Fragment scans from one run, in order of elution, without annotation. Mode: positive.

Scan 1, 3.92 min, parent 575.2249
strong (> 15 %): 337.1048; 261.1086; 262.1121
weak (≤ 15 %): 338.1058; 573.2822; 339.1135; 205.0477; 335.1895; 339.0435; 569.6886; 385.1864; 429.1286; 465.3009; 550.1973; 176.0428; 340.1171; 439.2380; 298.9537; 351.1775; 245.0947; 313.2051; 347.0758; 352.1656; 533.3112; 225.1468; 231.9281; 375.2531; 430.1631

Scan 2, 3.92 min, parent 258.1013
strong (> 15 %): 163.0751; 105.0336; 239.1283; 164.0786; 258.1005; 240.1320
weak (≤ 15 %): 106.0359; 212.1988; 121.1013; 155.9069; 168.1479; 179.0026; 123.0446; 218.1165

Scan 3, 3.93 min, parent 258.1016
strong (> 15 %): 163.0753; 258.1012; 239.1259; 105.0330
weak (≤ 15 %): 240.1316; 164.0762; 106.0375; 179.0020; 248.0860; 103.0767; 166.0577; 237.0892; 146.8342; 212.2016; 234.1287; 246.0918

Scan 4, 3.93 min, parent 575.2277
strong (> 15 %): 337.1054; 261.1087; 338.1036
weak (≤ 15 %): 358.0817; 339.1110; 340.0636; 342.2031; 160.9826; 421.1991; 498.3052; 564.4090; 218.0901; 160.1285; 204.1745; 205.0904; 262.1201; 289.1273; 314.0044; 503.3157; 234.1835; 340.2234; 341.0821; 467.7445; 483.2930; 531.2802; 537.3058; 95.0434; 143.1114

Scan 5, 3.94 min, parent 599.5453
strong (> 15 %): 365.1332; 261.1141; 597.3555; 366.1400
weak (≤ 15 %): 217.0752; 262.1135; 597.2164; 235.0058; 361.1641; 235.0972; 220.0649; 275.1705; 599.5422; 209.0705; 240.1362; 123.0456; 220.1032; 358.1891; 577.5414; 304.9587; 314.1172; 363.2130; 409.0536; 498.1055; 215.1256; 232.0462; 359.0725; 360.1660

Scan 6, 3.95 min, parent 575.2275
strong (> 15 %): 337.1040; 338.1082; 261.1089
weak (≤ 15 %): 340.0696; 262.1136; 178.9982; 294.2859; 192.0683; 537.1629; 479.2449; 497.9502; 539.6406; 160.9891; 400.6859; 448.1844; 165.1263; 193.9883; 205.0847; 229.1294; 334.0351; 400.1585; 109.0599; 303.1800; 303.2146; 339.1135; 366.0845; 151.0395; 337.1987

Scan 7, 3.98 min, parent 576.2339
strong (> 15 %): 337.1047; 261.1078; 338.1054; 574.3806; 358.0797; 197.0120; 262.1146
weak (≤ 15 %): 160.9898; 340.0717; 178.9985; 519.2585; 359.0862; 339.1121; 456.2182; 233.0711; 574.2918; 221.1576; 471.8216; 164.1160; 229.0090; 270.0392; 563.2616; 105.0279; 299.0334; 311.0761; 323.0844; 405.1539; 573.3008

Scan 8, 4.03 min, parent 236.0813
strong (> 15 %): 163.0754; 105.0343; 236.0806; 117.0913
weak (≤ 15 %): 185.0107; 219.1501

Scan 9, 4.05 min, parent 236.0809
strong (> 15 %): 163.0756; 105.0332
weak (≤ 15 %): 236.0808; 117.0929

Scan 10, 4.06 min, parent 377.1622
strong (> 15 %): 258.0998
weak (≤ 15 %): 295.0858; 197.0834; 334.0483; 375.2271; 277.0701; 264.8009; 178.9999; 313.1016; 106.0369; 168.1010; 250.1982; 259.1054

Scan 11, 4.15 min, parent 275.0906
strong (> 15 %): 275.0874
weak (≤ 15 %): 191.1064; 173.0965; 177.1339; 204.0663; 212.1203; 176.0742; 133.0036; 125.0541; 185.1269; 203.1413; 209.1853; 222.9856; 129.1044; 168.9268; 179.0027; 181.1199; 227.1380; 230.0752; 121.0990; 217.1570; 244.1086; 130.0482; 189.1253; 217.0946; 232.1277; 258.1451; 163.1074

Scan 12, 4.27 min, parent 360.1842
strong (> 15 %): 163.0752; 105.0337
weak (≤ 15 %): 164.0762; 301.1130; 193.1589; 198.0278; 291.1933; 292.0966; 167.0790; 170.0997; 317.0453; 137.0959; 209.1136; 313.2261; 195.1420; 345.1446; 99.0826; 104.0702; 139.0469; 203.1330; 203.1755; 255.2335

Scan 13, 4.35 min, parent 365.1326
strong (> 15 %): 365.1355
weak (≤ 15 %): 363.2082; 221.1043; 197.0131; 241.1046; 331.0688; 110.1089; 167.0636; 108.9976; 110.9724; 121.1012; 229.8945; 245.1039; 311.1953; 363.1683; 179.0685; 202.8582; 309.2026; 347.1867; 250.0849; 278.1470; 282.1641; 303.1551; 303.1868; 305.1809; 345.1786

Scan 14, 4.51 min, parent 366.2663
strong (> 15 %): 366.2618; 349.2492; 138.0522; 363.2555; 348.2574; 114.0580; 324.0872; 109.0827; 329.2046; 236.0463; 283.1385; 349.3167; 363.2290; 221.1783; 327.2054; 364.2491; 243.0909

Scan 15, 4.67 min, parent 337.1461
strong (> 15 %): 295.1347; 190.1001; 335.2177; 316.2810; 335.1783; 201.1110; 222.1107; 237.0922; 254.1165; 296.1345; 216.0598; 122.0616; 219.0875; 179.0818; 128.0612; 117.0671; 177.1658; 205.1018; 129.0661; 136.0340; 291.1967; 167.9849; 194.0741; 221.1043; 227.0572; 279.0974; 321.2084; 236.0951

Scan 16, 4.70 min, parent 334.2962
strong (> 15 %): 316.2851; 149.0585; 334.2945; 298.2726; 317.2840; 150.0627
weak (≤ 15 %): 224.0888; 222.0679; 219.2103; 318.2813; 120.0666; 151.0639; 295.1318; 250.2560; 178.0917; 260.1940; 92.0491; 102.0657; 169.0872; 198.2178; 217.0693; 266.1097; 284.1181; 190.0701; 215.0964; 225.2190; 233.0893; 235.0850

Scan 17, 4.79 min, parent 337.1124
strong (> 15 %): 335.2185; 132.0789; 316.1327; 99.0965; 185.1758; 303.1281; 154.0800; 182.9879; 197.0439; 167.1048; 294.1563; 159.1136; 290.1798; 301.1339; 317.2013; 116.0630; 246.1543; 189.0490; 248.1643; 335.3129; 334.2990; 335.2831

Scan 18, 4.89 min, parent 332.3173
strong (> 15 %): 332.3155; 149.0593; 105.0335
weak (≤ 15 %): 294.2750; 295.2245; 196.9041; 278.1801; 256.1205; 261.2192; 313.2928; 101.9492; 123.0102; 150.0616; 289.1541; 125.0941; 148.1139; 149.0835; 191.0526; 197.0911; 110.1068; 326.1881; 93.0629; 110.9786; 165.0010; 166.0909; 210.0922; 235.2037; 270.2805

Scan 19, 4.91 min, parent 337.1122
strong (> 15 %): 335.2190; 262.1058; 197.0102; 196.0401; 330.1757; 271.1642; 309.1746; 120.0335; 269.0792; 201.2273; 253.1411; 281.1795; 291.2543; 97.0661; 319.2120; 132.0651; 191.1736; 219.0453; 261.1538; 281.1495; 285.1848; 335.1826; 321.1662

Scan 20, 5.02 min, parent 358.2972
strong (> 15 %): 163.0756; 358.2936; 105.0337; 299.2205; 164.0789
weak (≤ 15 %): 356.2785; 356.1920; 132.9968; 264.1638; 308.1232; 144.1050; 177.0891; 356.2220; 197.1890; 314.1523; 342.0743; 181.1232; 259.2135; 260.1684; 279.1960; 301.2261; 339.3155; 340.2767; 127.1083; 210.0924; 220.9477; 295.2247; 105.0666

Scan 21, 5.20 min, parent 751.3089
strong (> 15 %): 437.1910; 438.1976
weak (≤ 15 %): 337.9968; 367.2569; 686.4999; 727.4272; 392.1086; 435.1423; 600.5450; 441.1106; 482.5847; 498.2027; 349.0787; 352.2100; 359.9468; 444.3154; 472.3224; 569.5931; 630.3224; 97.0661; 121.1056; 189.0065; 271.9834; 335.2024; 337.2333; 353.1735; 372.4499; 593.7618

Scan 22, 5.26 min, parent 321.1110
strong (> 15 %): 321.1090
weak (≤ 15 %): 319.3297; 105.0666; 208.8808; 111.0751; 216.1300; 303.0380; 185.0919; 266.1259; 310.0494; 117.0026; 263.1597; 120.0423; 155.0589; 227.9481; 229.1143; 319.2960; 107.0488; 153.0721; 253.1191; 179.1085; 191.1105; 197.0522; 231.1716; 301.2477; 319.1933

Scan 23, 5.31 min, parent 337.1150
strong (> 15 %): 335.2161; 243.1043; 241.0890; 245.1162; 267.1256; 129.0700; 330.1575; 307.1534; 335.1710; 130.0664; 151.0589; 201.1595; 205.0845; 206.9138; 238.0973; 264.1409; 163.0883; 199.0612; 217.0896; 229.1021; 252.1391; 263.1723; 311.1858; 317.2080; 139.1077; 186.0994; 187.1235; 191.0141

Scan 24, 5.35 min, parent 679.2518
strong (> 15 %): 365.1344; 337.1031; 366.1405
weak (≤ 15 %): 365.1932; 367.1405; 338.1074; 362.2405; 422.3383; 364.1618; 563.7947; 149.0605; 281.0329

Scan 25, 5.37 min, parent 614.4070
strong (> 15 %): 282.2783; 300.2891; 283.2836
weak (≤ 15 %): 301.2922; 252.2677; 264.2668; 149.0582; 284.2788; 440.7058; 139.0890; 253.2739; 254.0911; 329.7387; 459.1915; 125.0986; 135.0802; 612.4101; 211.1976; 301.2372; 168.1757; 290.1187; 375.8385; 405.0488; 460.7481; 133.0725; 180.9653; 182.7969; 207.0112

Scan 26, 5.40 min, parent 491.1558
strong (> 15 %): 334.0957; 475.1035
weak (≤ 15 %): 105.0331; 149.0594; 371.0822; 335.0980; 476.1096; 249.0436; 267.0561; 160.9909

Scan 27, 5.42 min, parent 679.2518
strong (> 15 %): 365.1354; 337.1040; 366.1403
weak (≤ 15 %): 338.1080; 313.1768; 242.1462; 105.0706; 294.2790; 246.1074; 221.9834; 368.2256; 422.3629; 675.9909; 199.1119; 199.9854; 205.0818; 221.1043; 363.1983; 365.2186; 542.3182; 219.1101; 286.1898; 331.1774; 399.0573; 438.2507; 548.7645; 677.2322; 119.0857

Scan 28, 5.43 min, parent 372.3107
strong (> 15 %): 372.3097; 149.0602
weak (≤ 15 %): 313.2387; 150.0625; 171.0995; 105.0330; 211.2120; 95.0879; 152.1067; 274.1817; 277.1374; 177.1234; 313.3139; 151.1008; 163.0722; 177.0942; 271.0955; 321.1620; 209.1192; 231.0989; 179.1057; 185.1865; 188.0686; 210.0836; 215.2129; 240.1360; 268.2577; 289.1778

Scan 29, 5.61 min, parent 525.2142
strong (> 15 %): 525.2079
weak (≤ 15 %): 262.1284; 407.1494; 229.1624; 147.0824; 419.6619; 116.9106; 149.1345; 161.0936; 438.1591; 453.2795; 489.3220; 489.9818; 135.0825; 137.0564; 106.0369; 155.0688; 338.1395; 429.1201; 149.0908; 177.0943; 181.1232; 195.1725; 227.1441; 293.1783; 306.2447; 342.6887; 397.1490

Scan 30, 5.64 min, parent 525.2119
strong (> 15 %): 525.2103
weak (≤ 15 %): 523.2969; 239.1357; 186.0860; 215.1518; 350.7080; 109.1056; 249.1550; 410.2166; 522.3710; 105.0360; 239.0957; 367.1505; 123.0389; 238.9513; 241.1725; 314.1206; 377.2315; 143.1019; 250.2548; 273.1522; 281.1797; 292.1884; 391.8726; 455.3479; 491.1844; 523.3576; 149.0204

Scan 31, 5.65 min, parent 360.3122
strong (> 15 %): 163.0758; 360.3091; 104.0706; 105.0346
weak (≤ 15 %): 164.0785; 243.1351; 122.0838; 358.3550; 343.2935; 245.2192; 350.1125; 127.0791; 133.1024; 296.1239; 326.1380; 269.2555; 281.1630; 126.1394; 217.2012; 191.1132; 211.0937; 300.1546; 241.1232; 317.1977; 326.2852; 152.1485; 165.0822; 225.1318

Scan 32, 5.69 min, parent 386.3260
strong (> 15 %): 386.3260; 327.2554
weak (≤ 15 %): 269.0762; 380.2346; 136.9122; 252.0795; 232.1189; 369.2415; 129.9895; 210.1876; 277.8886; 119.0488; 137.0238; 180.0385; 253.2141; 297.1000; 339.7982; 345.1965; 348.1806; 191.0171; 289.1477; 293.7848; 311.6728; 351.2520; 328.2528

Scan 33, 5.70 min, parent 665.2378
strong (> 15 %): 351.1201; 337.1039; 352.1277; 338.1062
weak (≤ 15 %): 663.3845; 123.1118; 452.0784; 321.2407; 616.2301; 145.1046; 237.1536; 144.9944; 497.1964; 635.4155; 644.5330; 259.8607; 295.9803; 321.2122; 99.0470; 171.0997; 291.1867; 321.1302; 322.2001; 406.1473; 506.3494; 615.2236; 161.9985; 323.1573

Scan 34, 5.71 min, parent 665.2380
strong (> 15 %): 351.1206; 337.1026; 338.1041; 352.1250
weak (≤ 15 %): 663.3816; 143.0829; 523.2535; 189.0407; 335.1080; 336.1498; 500.7762; 233.0103; 289.2287; 324.2197; 337.0327; 359.1817; 359.2458; 486.6735; 591.1536; 108.0840; 167.0713; 199.0726; 310.2280; 337.1568; 644.7521; 277.1002; 297.2439; 329.1686

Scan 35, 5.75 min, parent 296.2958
strong (> 15 %): 296.2936
weak (≤ 15 %): 123.1151; 190.1168; 228.0983; 125.1344; 189.1092; 222.1198; 165.1264; 107.0879; 143.0711; 150.1368; 175.1497; 220.1446; 279.2374; 125.1010; 153.0698; 163.0734; 207.2031; 221.2346; 260.1172; 95.0842; 153.1320; 155.1407; 180.0999; 212.0946; 243.2120; 255.2274; 151.0689

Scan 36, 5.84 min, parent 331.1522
strong (> 15 %): 149.0594; 331.1517; 105.0334; 150.0627
weak (≤ 15 %): 155.0813; 186.0427; 200.1374; 127.9931; 147.1139; 143.0900; 165.9655; 129.0684; 155.1085; 199.0895; 254.2055; 263.2501; 276.2040; 294.2212; 310.3087; 312.0414; 135.0110; 311.1955; 311.3113

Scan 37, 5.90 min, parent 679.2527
strong (> 15 %): 365.1360; 337.1039; 338.1076
weak (≤ 15 %): 366.1378; 337.1949; 335.2244; 339.1167; 243.1591; 580.3514; 287.1980; 471.2472; 621.3063; 122.1011; 189.1309; 317.1774; 336.2263; 246.1822; 338.1615; 441.1944; 161.9756; 187.1127; 222.1374; 295.2155; 385.2330; 660.5549; 277.0604; 335.3372; 338.2017

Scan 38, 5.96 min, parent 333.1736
strong (> 15 %): 149.0601; 105.0321; 253.2120
weak (≤ 15 %): 150.0609; 109.1014; 213.1207; 215.1838; 313.2542; 331.2364; 142.0808; 146.1098; 331.1899; 193.1333; 268.2286; 305.2955; 308.8880; 159.1010; 95.0821; 227.1351; 254.2216; 296.2641; 311.1847; 203.0083; 293.1782; 296.2367; 149.1258

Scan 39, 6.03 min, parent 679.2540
strong (> 15 %): 365.1351; 366.1393; 337.1013
weak (≤ 15 %): 163.0794; 339.1863; 676.3253; 417.0708; 337.1967; 367.1448; 675.2910; 319.1908; 334.1754; 170.0114; 339.1118; 352.1820; 675.3256; 370.6905; 416.0847; 608.9700; 191.0663; 333.1714; 293.1985; 357.2061; 365.1830; 563.3459; 193.0697; 333.2357; 125.0963

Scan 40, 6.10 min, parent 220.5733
strong (> 15 %): 209.0641; 105.0325; 218.0707; 163.0741; 179.0004; 160.9900; 116.9977; 164.0765; 197.0127; 200.0529
weak (≤ 15 %): 215.0191; 191.0525; 210.0520; 216.9785; 211.0618; 161.0945; 209.1452; 219.0336; 91.0540; 150.9808; 136.9715; 180.0036; 182.9771; 153.9886; 212.0654; 183.9979; 201.8145; 202.0264

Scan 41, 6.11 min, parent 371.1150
strong (> 15 %): 105.0335; 163.0746; 371.1129
weak (≤ 15 %): 353.2682; 309.0907; 368.1438; 369.3487; 310.0926; 106.0338; 293.0358; 235.0208; 164.0809; 369.1479; 369.1581; 148.9767; 311.0997; 342.1956; 217.0341; 270.0555; 295.0538; 298.0602; 309.9828; 313.0662; 308.0847; 221.1256; 231.1564; 239.2064; 255.0329

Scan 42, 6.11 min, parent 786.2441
strong (> 15 %): 444.0944; 462.1079; 445.0955; 105.0342; 163.0750; 215.0214; 463.1060
weak (≤ 15 %): 319.0417; 446.0987; 448.0858; 216.0276; 617.3259; 347.1607; 301.0370; 322.0519; 167.0070; 465.1291; 618.8287; 109.0972; 111.0771; 197.0118; 260.1362; 333.1343; 343.1084; 399.0493; 614.2371; 620.1650; 178.9998

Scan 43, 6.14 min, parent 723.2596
strong (> 15 %): 381.1108; 365.1361; 382.1121; 366.1411
weak (≤ 15 %): 275.2477; 292.2848; 383.1031; 367.1427; 372.2328; 720.3396

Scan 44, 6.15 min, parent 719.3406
strong (> 15 %): 365.1349; 381.1115; 366.1396
weak (≤ 15 %): 719.3400; 367.1412; 382.1098

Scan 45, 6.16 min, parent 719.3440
strong (> 15 %): 365.1362; 366.1412
weak (≤ 15 %): 381.1113; 297.2380; 547.3590; 375.2454; 188.8686; 374.2946; 450.2538; 106.0718; 167.1022; 173.1528; 262.1672; 330.1616; 331.2102; 717.5164; 160.9928; 375.2163; 105.0320; 290.1426; 367.2802; 463.2916; 661.3580; 123.1184; 163.0759; 243.1716; 285.0542; 365.2755

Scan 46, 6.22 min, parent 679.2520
strong (> 15 %): 365.1365; 337.1046; 366.1380
weak (≤ 15 %): 367.1383; 338.1035; 676.3766; 237.1321; 335.2269; 451.7823; 189.1063; 235.1704; 337.2006; 530.2175; 177.1314; 226.1832; 243.1033; 243.1343; 501.1990; 149.0620; 164.9909; 355.2208; 387.9424; 452.2220; 184.0715; 187.1101; 197.1220; 227.0633; 296.1000

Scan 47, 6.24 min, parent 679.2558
strong (> 15 %): 365.1344; 337.1077; 366.1359
weak (≤ 15 %): 338.1069; 597.4409; 367.1323; 173.0978; 298.2458; 198.1563; 203.9984; 129.0639; 290.0816; 187.1156; 319.1858; 331.2246; 463.3343; 592.3340; 547.8428; 179.0047; 271.1710; 379.2417; 137.1007; 201.0809; 265.1667; 434.1934; 578.3686; 371.1927; 411.1678

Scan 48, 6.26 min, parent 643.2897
strong (> 15 %): 365.1339; 366.1394
weak (≤ 15 %): 331.2218; 299.2149; 343.2358; 379.2502; 580.5080; 561.3850; 254.9595; 503.2578; 512.2231; 149.0617; 283.1545; 584.6210; 147.0777; 218.1429; 258.1613; 277.1891; 345.3590; 161.0962; 244.1648; 275.1441; 297.2473; 571.3746; 105.0319; 163.0758; 173.8415; 177.0044

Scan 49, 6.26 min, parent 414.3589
strong (> 15 %): 319.2841; 151.0966; 320.2860
weak (≤ 15 %): 414.3624; 257.2522; 133.0860

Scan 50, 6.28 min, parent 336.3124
strong (> 15 %): 133.0803; 293.2032; 151.0959; 319.2827; 93.0713; 175.0048; 291.1357; 293.1647; 138.9953; 149.1273; 214.2515; 235.0118; 239.9759; 293.2315; 309.1363; 319.2230; 147.1162; 134.0906; 149.0544; 257.1384; 273.1095; 292.1850; 294.2094; 314.1412; 320.2851

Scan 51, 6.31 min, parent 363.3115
strong (> 15 %): 164.0805; 163.0737; 105.0322; 106.0376; 195.1206; 185.0432; 99.0489; 325.1619; 237.0800; 250.0880; 343.0201; 125.0942; 155.0861; 249.0012; 259.0598; 300.2889; 303.1487; 360.3281; 133.0840; 243.0985; 165.0779; 302.1342

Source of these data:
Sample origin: Homo sapiens
Instrument: maXis
Sample: material: skin swab
Data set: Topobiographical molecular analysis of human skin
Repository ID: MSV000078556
